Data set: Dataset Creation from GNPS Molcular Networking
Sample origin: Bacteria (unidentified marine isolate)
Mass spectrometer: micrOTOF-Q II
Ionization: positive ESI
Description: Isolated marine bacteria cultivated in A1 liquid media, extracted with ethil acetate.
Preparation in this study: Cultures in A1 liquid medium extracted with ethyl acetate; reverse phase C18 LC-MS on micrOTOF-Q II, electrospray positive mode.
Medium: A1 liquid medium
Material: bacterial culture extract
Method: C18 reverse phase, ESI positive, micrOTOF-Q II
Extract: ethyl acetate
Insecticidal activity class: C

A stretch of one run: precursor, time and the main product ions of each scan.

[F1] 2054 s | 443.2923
95.0858	43
118.0684	27
133.0208	27
182.0959	24
265.1341	69
276.1120	36
288.2791	24
291.1484	34
293.2447	25
304.1377	16
305.1299	28
317.2895	21
322.1673	17
330.9000	36
345.1661	20
361.1539	29
364.3148	15
374.2147	31
384.3599	28
387.2154	36
395.2908	26
397.2552	16
423.3459	32
425.3532	25
427.4053	29
428.0881	15
441.1723	14
441.3596	100

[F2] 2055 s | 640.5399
117.0869	13
140.0618	8
265.1915	9
285.2811	68
286.2763	17
299.2964	20
309.2035	9
310.2286	9
315.2935	16
316.2905	15
329.3051	33
331.2104	8
341.3391	11
343.3176	29
344.3197	15
355.2851	9
371.2160	11
373.3326	16
389.3350	9
391.3455	19
431.3714	26
432.3808	12
489.4172	11
534.2647	8
623.5079	100
624.5029	21
638.4927	15
638.6566	14

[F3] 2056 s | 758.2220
267.0042	25
281.0478	44
284.0300	14
285.0078	20
297.2248	14
299.0629	96
300.0621	27
301.0592	27
309.2118	13
320.7408	15
327.9714	23
336.2096	14
341.0181	25
342.9958	39
344.9796	17
355.0703	22
369.3628	14
399.2448	14
419.9866	16
429.0873	53
430.0886	23
483.4094	20
503.1053	69
504.1034	32
505.1055	15
609.3469	15
756.5827	28
758.2214	100

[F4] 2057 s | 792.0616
117.0854	9
130.1577	100
131.1592	17
282.6906	13
291.2195	7
303.2810	5
311.3303	7
331.2417	5
341.2954	6
349.2213	5
353.2044	5
369.3818	8
370.3939	11
384.2413	6
396.8444	6
404.2225	5
405.2409	9
407.3311	5
421.8531	5
440.1890	5
476.3180	5
481.2593	5
527.3445	5
545.3617	6
611.3328	5
709.3941	6
716.4382	7
792.0647	6

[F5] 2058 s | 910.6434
95.0928	30
105.0690	31
123.1240	36
198.8394	36
281.2309	31
299.2704	29
345.3304	25
369.2527	33
387.2751	62
388.2693	100
389.2606	29
397.2846	44
415.2963	29
417.3015	31
465.3403	26
496.0695	17
540.4388	29
551.5195	21
573.3282	36
591.0418	18
695.5653	24
714.5745	69
715.5784	24
732.5694	34
734.6016	45
795.5333	15
816.4885	23
896.5235	45

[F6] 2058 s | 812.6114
123.1313	5
195.1265	5
199.1651	4
273.2103	6
283.1746	4
287.2104	8
289.2030	4
311.3143	4
312.3129	4
325.7873	5
330.7209	7
341.3530	9
343.3134	4
351.2532	4
352.2426	5
360.2757	7
369.3839	8
371.2258	4
375.2753	4
405.2457	4
469.3317	4
631.3666	4
663.4280	8
689.7450	4
788.8667	4
797.6367	6
807.5993	5
812.6096	100

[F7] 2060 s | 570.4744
89.0464	25
97.0775	27
99.0424	55
105.0702	58
108.0753	29
109.0818	34
110.0616	29
111.1051	27
120.0856	34
147.1137	29
279.2005	82
301.2725	25
312.2396	27
323.2021	53
327.1732	26
358.3907	27
359.9005	31
371.2293	100
372.2688	29
385.2532	34
413.1893	30
419.1656	25
465.4053	36
482.3740	27
533.2890	23
551.4281	35
553.5444	33
568.5222	99

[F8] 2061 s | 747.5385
99.0782	21
101.0909	30
115.0848	20
117.0892	42
283.2901	43
293.2007	20
302.7014	19
317.1639	21
341.3386	58
343.7455	22
353.2153	30
407.3077	31
429.2635	22
444.3665	20
527.3471	20
551.3215	22
579.4819	20
580.4926	20
614.4745	19
644.3763	22
709.3797	78
719.5103	20
727.5607	30
728.5699	26
730.5159	20
744.5687	64
745.1363	20
745.5676	100

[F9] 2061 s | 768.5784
95.0799	1
112.1372	1
118.0936	1
199.1732	2
227.2078	1
254.1320	1
269.2988	1
271.2161	1
284.8277	1
312.2429	1
320.1736	1
341.3391	1
349.3147	1
359.2751	2
360.2659	1
369.3779	1
375.2727	1
377.7939	1
383.2593	1
429.2737	1
505.3372	1
505.8947	1
535.4901	1
569.4281	1
751.5286	3
754.5665	1
766.5640	2
768.5834	100

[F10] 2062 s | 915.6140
122.0095	40
134.1214	37
273.2347	29
282.1926	57
311.2027	44
341.1342	26
349.2318	65
369.3603	47
387.2742	100
387.9578	29
388.2699	47
422.2589	41
442.2556	63
447.3103	51
467.3661	37
477.2704	37
479.2269	49
480.0990	81
484.3625	51
505.2863	50
518.3915	38
609.8956	38
634.4553	35
711.5882	32
721.5687	37
754.5432	56
813.4543	37
834.4418	46

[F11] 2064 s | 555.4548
102.1243	2
130.1553	1
283.1603	1
285.3139	1
296.1740	1
300.3567	1
316.3021	1
327.2037	1
343.3270	1
344.3241	1
367.2710	1
371.2254	4
371.3839	1
372.1069	1
383.3268	1
420.3442	1
429.2451	1
460.5051	1
492.5154	1
520.4523	1
535.4572	2
537.4625	1
539.4114	2
552.4202	1
552.6415	4
553.3735	2
553.6155	3
555.4609	100

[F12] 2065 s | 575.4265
83.9770	3
109.0991	5
286.2667	3
298.3268	3
311.3421	11
336.3715	4
341.3182	6
349.1773	4
356.1439	4
369.3504	4
387.2641	5
415.2277	3
419.1505	3
423.1366	3
430.1903	3
432.4277	3
436.3887	3
446.0213	4
450.3594	4
491.3625	4
515.3224	3
527.3205	5
541.3322	3
561.5499	4
572.2916	3
572.4297	4
573.4220	14
575.4282	100

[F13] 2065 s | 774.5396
276.1638	3
283.2906	3
293.7104	3
307.7449	3
309.2233	3
323.2009	3
331.2946	3
341.3567	6
341.7691	5
347.1268	3
350.1977	4
359.3489	3
379.7838	3
411.3506	3
423.3026	4
493.4240	3
495.5226	3
498.3693	3
524.4401	3
544.7729	3
546.8075	4
602.3817	4
604.3934	3
630.5787	3
640.4777	3
742.5152	3
767.0253	4
774.5414	100

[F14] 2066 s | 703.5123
117.0897	34
254.1705	22
265.1623	23
273.7652	19
283.3026	36
311.1996	24
311.3205	55
319.2765	29
341.3479	42
378.9262	20
382.7408	21
385.3591	37
402.3398	20
460.2921	21
496.2710	20
503.3084	34
573.3619	22
599.4298	19
651.3941	22
663.4538	35
667.6395	20
683.5339	47
686.4783	20
694.4405	28
700.5593	51
700.9710	39
701.5430	100
703.5107	90

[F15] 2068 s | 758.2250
281.0515	21
282.0586	5
294.7215	5
299.0603	73
300.0651	32
301.0591	18
322.0782	7
341.0196	6
344.9778	7
345.9749	7
355.0672	26
356.0674	7
359.0263	16
360.0330	6
369.1191	8
415.0368	7
416.0297	6
427.4057	5
429.0925	44
430.0929	17
431.0926	12
503.1069	64
504.1076	55
505.1044	30
506.0938	6
521.1124	5
756.5536	13
758.2200	100

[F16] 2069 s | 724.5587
133.0849	1
199.1700	1
227.1968	3
280.6958	1
310.1530	1
311.3252	2
326.7626	1
327.2076	1
336.2611	1
341.3336	1
358.7704	1
360.2930	1
378.8145	1
383.2645	1
405.3029	1
429.2807	2
453.3460	1
493.8246	2
525.3447	1
574.5112	1
621.4196	1
704.4610	1
705.4661	2
707.5021	2
721.5020	2
722.4912	3
722.6754	1
724.5570	100

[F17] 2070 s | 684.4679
97.0969	11
109.0964	13
115.0714	12
130.1653	11
133.0842	10
283.2885	14
297.3018	10
305.2573	10
333.1930	18
338.7403	10
341.3416	31
345.7824	15
358.2686	23
385.3648	18
390.4023	10
397.2288	16
465.2607	12
501.3070	10
516.3287	12
527.8195	10
548.8380	13
571.3708	10
667.5354	36
671.4656	19
675.9480	14
681.4852	12
682.0040	15
682.5355	100

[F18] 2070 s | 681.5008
111.1370	11
117.0942	15
130.1523	17
254.1444	13
263.1471	10
271.2565	12
276.1500	14
341.3409	24
353.2770	10
385.3466	11
421.2461	30
429.3170	23
439.1979	22
463.2505	12
466.2730	14
491.4086	12
533.4510	12
549.2979	10
551.4376	11
608.3921	10
663.4522	18
664.4639	14
665.5917	12
667.5399	49
672.9728	13
679.4399	12
679.6215	10
681.4993	100

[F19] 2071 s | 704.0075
117.1025	26
130.1632	23
199.1698	25
281.1646	24
297.3064	43
311.3331	50
312.3336	24
319.2638	23
336.2624	23
341.3318	46
356.3183	27
369.3796	61
385.3668	69
429.2705	27
461.2857	24
491.4773	23
499.3502	41
503.3104	25
525.4230	23
543.3728	28
551.4448	22
579.3530	29
617.4295	22
653.3105	23
656.4932	31
657.3858	25
685.5137	48
701.5451	100

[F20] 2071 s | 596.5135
95.0776	6
103.0721	7
111.1373	6
115.0721	6
119.0839	7
271.2642	15
285.2691	6
299.2896	10
327.1925	13
329.3032	100
330.3117	20
339.2715	6
344.3191	6
384.2635	6
385.3571	6
387.3451	23
388.3473	9
415.2385	6
424.3282	6
445.3851	8
465.3401	8
482.3789	6
579.4798	31
580.4800	8
581.5836	6
594.3751	7
594.4630	8
594.5919	6

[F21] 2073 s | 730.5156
101.0570	2
262.1891	2
280.6986	2
285.2251	2
292.7462	1
293.2325	2
306.7334	7
307.2419	1
313.7545	2
321.2352	2
321.7327	1
334.7681	2
336.2457	1
369.3752	2
427.4138	2
487.3518	2
519.5598	1
520.4459	2
529.3372	4
530.3322	2
557.3607	4
711.5473	2
712.5762	3
722.6010	2
727.4917	3
728.5849	17
728.9664	1
730.5181	100

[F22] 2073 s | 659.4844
117.0895	17
267.1745	19
281.1496	14
295.2152	14
297.2938	22
309.1885	15
316.2859	16
317.7025	16
341.3433	57
342.3513	15
353.2144	17
372.2412	15
375.1798	15
377.8394	16
386.2883	16
439.7502	17
459.2805	37
460.2708	17
471.3247	17
472.3075	15
484.3703	15
557.3959	17
596.4776	15
635.4128	27
641.4778	23
643.4594	28
657.4736	44
659.4797	100

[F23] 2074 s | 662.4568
105.0597	54
114.0577	61
116.1219	60
131.1639	59
133.0865	49
283.1609	58
284.2062	65
297.3093	53
298.1697	48
309.1900	68
341.3502	78
353.2174	58
358.7699	58
364.1928	60
377.2151	96
385.3531	78
414.3472	58
499.3842	62
523.2739	52
525.4333	47
598.4438	64
608.3845	65
613.3370	57
640.4099	55
656.5111	54
659.4907	90
660.4725	100
660.6287	67

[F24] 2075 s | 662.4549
123.0765	29
254.1468	68
258.1809	27
283.2983	29
303.1368	27
333.1902	30
341.3329	100
342.3457	41
371.2319	34
375.1922	41
377.2143	30
378.2168	27
383.1318	31
385.3608	33
391.1929	33
399.3845	33
407.3231	45
418.4049	29
455.3310	41
463.4058	27
504.0072	25
557.4251	25
565.3093	32
615.4365	26
646.5269	25
657.3859	31
659.5004	28
660.4800	35

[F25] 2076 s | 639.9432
135.1141	18
177.0983	23
269.2306	18
281.1122	20
285.1941	19
299.2992	41
300.2965	27
306.0750	21
315.3635	23
334.2875	20
341.3395	53
342.3452	34
343.3175	79
344.3275	55
371.2648	19
380.2732	21
385.3761	25
387.3640	19
399.2767	29
419.2505	19
450.3791	21
465.2464	21
621.4944	22
623.5060	100
624.5145	43
625.6905	19
637.4730	32
637.6383	19

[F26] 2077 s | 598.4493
112.1164	27
114.8603	28
115.0732	25
272.2607	23
285.2743	27
299.2803	37
301.2679	22
309.2225	37
327.1944	22
329.3062	100
330.3108	41
333.3012	22
343.3189	23
371.2405	36
385.3651	24
387.3388	36
411.3594	25
415.2869	23
446.3961	23
493.3884	24
495.4519	33
527.3676	23
528.3234	37
579.4979	40
580.4814	60
581.4680	39
583.4127	26
596.4916	38

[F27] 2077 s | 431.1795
399.1194	6
400.1309	6
401.1302	6
406.0939	2
415.1470	49
416.1462	17
417.1500	6
429.3080	6
431.1803	100

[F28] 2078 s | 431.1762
385.1050	3
399.1192	3
400.1186	3
401.1294	9
402.1347	2
415.1509	56
416.1496	16
417.1548	3
429.3078	4
431.1789	100

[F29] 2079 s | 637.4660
89.0528	24
265.1565	27
272.1899	25
290.7187	26
303.2556	24
309.1911	32
311.2878	39
319.2053	23
326.3562	23
336.2473	53
341.3774	24
343.3205	69
347.2064	43
377.2309	34
385.3681	72
405.3663	25
437.2234	26
465.2630	27
465.7278	38
475.4809	24
481.2531	26
502.7945	29
510.4149	28
599.4500	23
613.3223	23
621.5270	28
623.4946	26
635.4296	100

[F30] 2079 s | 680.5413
95.0789	40
105.0629	39
254.1289	40
272.2173	51
275.1609	48
283.1741	59
295.2001	53
314.7430	41
330.2126	40
331.2495	100
335.2566	47
337.3188	46
359.2661	59
360.2640	41
385.3602	57
399.3809	44
432.1947	41
439.1962	54
441.5080	67
448.3867	48
539.3848	40
582.3824	40
635.4002	57
661.4674	76
663.4638	46
664.4523	50
675.3408	59
678.4772	77

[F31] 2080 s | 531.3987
95.0800	2
105.0665	3
109.0913	2
279.8727	1
315.2948	2
319.2161	1
325.8117	2
345.2101	1
357.2236	2
370.9906	1
395.1020	2
413.2698	2
427.3065	1
438.4707	2
445.2611	1
445.4264	2
463.5018	1
486.4139	1
496.6963	1
497.3406	1
507.3893	1
516.3586	2
524.2569	1
528.4800	2
528.7767	1
529.4050	20
529.5842	2
531.4001	100

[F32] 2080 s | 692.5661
130.1524	9
255.2314	49
256.2320	20
273.1429	10
283.3093	9
292.2109	10
301.2215	17
304.2104	9
308.2439	9
311.3248	22
324.2422	10
343.7752	8
346.2406	9
352.2696	9
399.3746	10
413.3617	9
481.3966	8
483.3614	11
493.2405	19
506.3953	10
526.2320	14
550.4482	8
563.3759	15
579.4015	9
586.5093	8
689.4962	30
690.5027	26
692.5622	100

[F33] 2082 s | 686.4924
101.0605	2
102.1259	1
293.2219	2
321.7392	2
385.3589	1
485.3004	3
503.3008	2
513.3510	2
667.5293	4
668.5118	2
683.4846	1
684.5568	9
684.9875	2
686.4888	100

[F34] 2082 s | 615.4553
107.0787	8
111.1152	10
133.0839	9
283.1774	15
287.1989	9
298.3069	9
309.1867	9
311.2961	8
327.1865	11
341.3522	12
363.3115	8
371.2322	18
385.3709	11
415.2569	23
419.2272	7
463.2431	8
472.7779	9
483.7573	11
530.3686	9
592.3480	13
597.4595	14
599.4592	10
610.9326	10
612.4877	11
612.6479	8
613.4847	50
615.4499	100

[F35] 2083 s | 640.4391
125.1225	21
130.1561	21
133.0791	41
297.3040	29
339.3228	34
358.2851	24
360.2331	24
369.2213	25
371.0932	31
371.2216	32
385.3581	40
386.9779	26
397.2922	22
399.7999	23
438.1905	22
446.4255	26
453.3719	30
457.2999	21
467.3640	36
489.3930	30
502.8305	27
505.3648	22
522.5009	24
553.3372	26
623.5081	78
625.4966	26
637.4683	57
638.4963	100

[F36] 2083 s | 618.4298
111.1101	21
133.0782	38
167.1829	21
269.2434	21
275.2664	24
287.1781	26
300.1083	20
311.9398	23
314.7444	29
323.2301	35
345.3351	20
358.2643	24
363.1211	23
363.3291	34
375.1963	33
415.2261	21
427.2960	23
481.2945	21
515.3188	28
531.8512	26
557.4316	20
558.4140	20
570.2999	32
584.3857	24
592.3719	23
603.5640	25
615.4464	59
616.4492	100

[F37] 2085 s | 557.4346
102.1234	18
371.2346	5
555.4586	94
557.4418	100

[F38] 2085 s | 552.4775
285.2826	10
298.3455	12
299.3484	5
343.3201	7
535.4493	6
550.6245	100

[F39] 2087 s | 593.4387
97.0920	38
117.0854	68
133.0898	96
269.3094	31
283.1916	32
299.2956	100
300.3044	70
315.2321	40
327.2020	36
328.2118	42
341.3261	77
342.3513	47
377.2094	50
385.3612	64
397.2535	61
427.2978	38
446.3766	32
450.7873	34
459.2641	55
461.2595	38
483.3484	36
491.4285	43
547.3144	32
570.3214	55
573.4206	58
574.4348	36
579.4675	64
591.4442	96

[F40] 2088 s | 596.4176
112.1191	33
117.0915	39
133.0975	36
134.0859	40
271.2506	34
298.6897	42
299.2884	91
303.1664	36
329.2938	39
353.2307	32
358.8419	36
360.3328	31
377.2032	43
415.2625	62
421.2381	53
429.4089	33
447.4140	33
529.3832	50
540.6169	32
542.2728	35
554.4556	32
579.4771	100
580.4911	58
585.5317	37
594.4597	83

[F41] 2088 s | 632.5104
95.0453	48
107.0794	86
109.1006	38
111.0741	45
115.1150	50
156.1376	37
256.2226	41
265.1736	61
283.2635	58
293.2156	42
306.1299	41
318.2065	50
328.0610	39
335.2635	61
341.1857	36
359.2831	35
360.2515	45
364.3149	35
369.3982	35
376.1018	47
382.2504	53
411.2357	36
416.1465	36
421.3377	52
491.2711	36
617.4325	100
630.3833	35
630.5608	47

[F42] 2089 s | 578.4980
133.0859	21
254.1328	17
283.2883	61
284.3264	20
293.2961	34
309.2500	24
309.3144	18
311.3145	31
312.3296	17
341.3400	94
342.3470	39
369.3757	43
370.3649	49
371.1532	17
400.3831	17
422.1584	28
449.3786	16
486.4246	21
533.4617	18
541.4706	17
560.4351	17
561.5073	28
562.3696	27
563.6323	20
575.3845	21
575.8503	17
576.4147	100
576.8786	41

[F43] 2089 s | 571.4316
89.0534	34
117.0937	33
133.0911	100
250.1799	32
283.1661	34
284.2689	37
297.3224	55
298.2033	37
303.2492	31
311.2121	60
341.3352	50
342.3449	74
371.2314	67
380.2792	52
385.3704	42
419.2267	34
421.2491	46
428.2456	46
439.2402	47
465.2700	49
503.2974	97
507.2834	33
507.4165	34
513.3830	37
553.4945	44
556.3804	38
564.5797	38
569.3379	69

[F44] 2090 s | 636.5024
105.0673	2
227.2001	2
283.3142	2
291.2347	2
300.2272	2
314.7406	2
316.7224	2
320.7509	2
331.2437	3
359.2926	3
377.9163	2
385.2977	3
420.4125	2
437.3080	3
441.2792	2
447.4128	2
527.4894	2
592.3469	3
618.4127	3
619.4730	3
622.4124	3
623.4983	4
629.5373	2
633.4567	6
633.7637	2
634.4388	7
634.6470	3
636.4999	100

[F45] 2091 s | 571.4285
117.1112	33
133.0880	85
286.1052	34
297.3151	43
309.1866	71
317.7059	32
327.2765	32
333.1917	43
341.3358	40
371.2311	100
385.3582	57
386.3814	32
414.3096	26
421.2427	86
427.3929	27
428.2545	45
469.3763	26
476.8290	40
491.4259	34
501.5031	28
504.3314	27
522.3124	28
535.5199	38
547.3212	45
556.5042	27
568.4790	34
569.3505	37
569.5858	67

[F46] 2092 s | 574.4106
99.0392	51
105.0625	69
133.0886	67
261.1199	46
276.1641	71
283.1737	75
287.7758	46
289.2034	80
305.1606	51
336.7479	63
341.3333	54
355.7795	61
375.1929	43
376.2892	49
377.2157	41
385.3587	100
399.3746	46
411.3313	46
422.2289	54
442.3255	70
457.3194	61
468.2121	42
469.3650	43
482.3444	61
525.2800	90
569.3157	91
571.4273	90
572.5322	69

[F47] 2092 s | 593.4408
101.0521	32
123.1136	31
134.0865	25
138.1021	31
299.2959	52
310.1969	35
313.2116	29
327.2095	27
327.3050	27
328.2227	32
333.2789	29
341.3358	67
348.3316	31
353.2097	39
354.2188	28
355.7825	41
371.2235	27
385.3770	28
431.2563	26
463.4005	28
479.2846	29
492.2912	27
520.3222	30
569.9675	29
579.4899	67
590.5521	92
591.4235	100
593.4471	49

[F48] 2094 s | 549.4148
97.0967	9
117.0830	15
133.0849	14
285.2673	36
296.3209	10
298.3450	100
299.3428	22
303.2881	9
331.2212	11
334.1981	10
341.3538	26
343.3233	73
377.2115	23
401.3806	11
415.2455	10
417.2504	10
419.3781	11
421.2371	16
441.3299	16
471.3394	9
503.3122	20
525.2791	17
529.4053	10
535.4595	37
546.5020	32
547.4151	41

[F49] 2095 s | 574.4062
89.0594	40
102.1299	50
117.1002	33
283.1957	47
309.1923	35
318.2083	39
333.1841	36
358.2924	37
359.1865	33
375.1910	71
376.2203	41
377.2127	40
378.2142	33
397.2365	37
439.7603	40
444.2676	33
469.3795	36
502.3633	35
530.3261	46
557.4481	37
561.4930	35
569.3055	44
571.4372	100
572.4891	81
574.4106	74

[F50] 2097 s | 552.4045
285.2799	5
298.3438	11
341.3475	5
343.3188	12
481.2616	4
535.4398	7
550.6250	100

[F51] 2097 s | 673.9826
121.0620	34
133.0925	39
214.7558	34
283.2549	31
291.2070	43
309.2784	30
311.2232	30
320.2646	41
338.2947	32
349.2787	31
369.3655	100
372.2154	64
389.2946	38
398.2631	45
419.3391	37
425.3141	32
429.3107	37
466.3687	37
469.5267	44
470.2388	38
477.3579	35
506.5924	30
529.3755	89
545.3635	55
596.4429	40
609.4242	34
656.5041	66
671.4781	45
